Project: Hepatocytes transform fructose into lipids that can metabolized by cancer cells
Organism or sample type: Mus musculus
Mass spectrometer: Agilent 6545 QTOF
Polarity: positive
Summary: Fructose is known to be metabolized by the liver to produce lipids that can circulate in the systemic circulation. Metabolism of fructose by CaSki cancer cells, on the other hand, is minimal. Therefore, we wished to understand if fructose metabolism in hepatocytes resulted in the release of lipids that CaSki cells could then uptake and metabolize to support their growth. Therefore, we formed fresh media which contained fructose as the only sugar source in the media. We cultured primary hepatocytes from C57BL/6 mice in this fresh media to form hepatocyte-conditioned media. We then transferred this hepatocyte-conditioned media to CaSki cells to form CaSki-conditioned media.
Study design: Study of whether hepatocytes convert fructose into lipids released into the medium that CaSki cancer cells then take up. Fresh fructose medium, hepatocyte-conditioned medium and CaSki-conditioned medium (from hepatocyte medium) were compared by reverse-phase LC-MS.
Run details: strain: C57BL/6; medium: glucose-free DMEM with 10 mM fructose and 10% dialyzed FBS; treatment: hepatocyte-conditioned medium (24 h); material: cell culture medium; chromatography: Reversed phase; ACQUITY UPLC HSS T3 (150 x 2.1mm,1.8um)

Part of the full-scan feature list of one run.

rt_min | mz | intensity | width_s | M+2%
18.85 | 736.5 | 5.0e3 | 6 | 12
18.85 | 1342.9 | 3.2e3 | 4 | -
18.86 | 701.4 | 4.9e3 | 9 | 16
18.86 | 708.5 | 3.2e3 | 6 | -
18.86 | 792.6 | 9.2e2 | 3 | -
18.86 | 688.4 | 6.0e2 | 7 | -
18.97 | 283.3 | 8.5e2 | 18 | -
19.00 | 766.6 | 1.3e3 | 5 | -
19.15 | 512.4 | 5.0e3 | 5 | -
19.29 | 714.6 | 9.6e2 | 6 | -
19.49 | 587.6 | 4.0e3 | 7 | -
19.50 | 652.7 | 4.0e3 | 6 | 14
19.51 | 565.6 | 3.3e3 | 7 | 11
19.51 | 666.7 | 2.5e3 | 6 | 11
19.74 | 591.5 | 1.0e3 | 7 | -
19.89 | 684.2 | 8.2e2 | 5 | -
19.98 | 402.4 | 8.2e2 | 5 | -
19.99 | 163.1 | 3.9e3 | 5 | -
19.99 | 219.2 | 2.2e3 | 6 | -
19.99 | 167.1 | 1.6e3 | 5 | -
19.99 | 150.1 | 5.9e2 | 5 | -
20.00 | 548.5 | 2.9e5 | 5 | 5
20.00 | 475.4 | 4.1e4 | 5 | 4
20.00 | 553.5 | 1.8e4 | 6 | 7
20.00 | 569.4 | 1.7e4 | 8 | 11
20.00 | 419.4 | 1.4e4 | 5 | 6
20.00 | 531.5 | 3.5e3 | 5 | 8
20.00 | 205.1 | 1.1e3 | 5 | -
20.01 | 575.5 | 9.7e2 | 10 | -
20.23 | 227.0 | 8.1e2 | 84 | -
20.37 | 529.5 | 1.8e3 | 6 | -
20.46 | 615.6 | 1.1e3 | 6 | -
20.46 | 593.6 | 8.5e2 | 6 | -
20.46 | 680.7 | 9.5e2 | 7 | -
20.46 | 694.7 | 7.1e2 | 5 | -
20.58 | 671.5 | 1.1e3 | 5 | -
20.65 | 619.5 | 1.3e3 | 6 | -
20.77 | 760.2 | 1.4e3 | 5 | 22
20.78 | 758.2 | 2.3e3 | 5 | -
20.92 | 283.3 | 8.7e2 | 102 | -
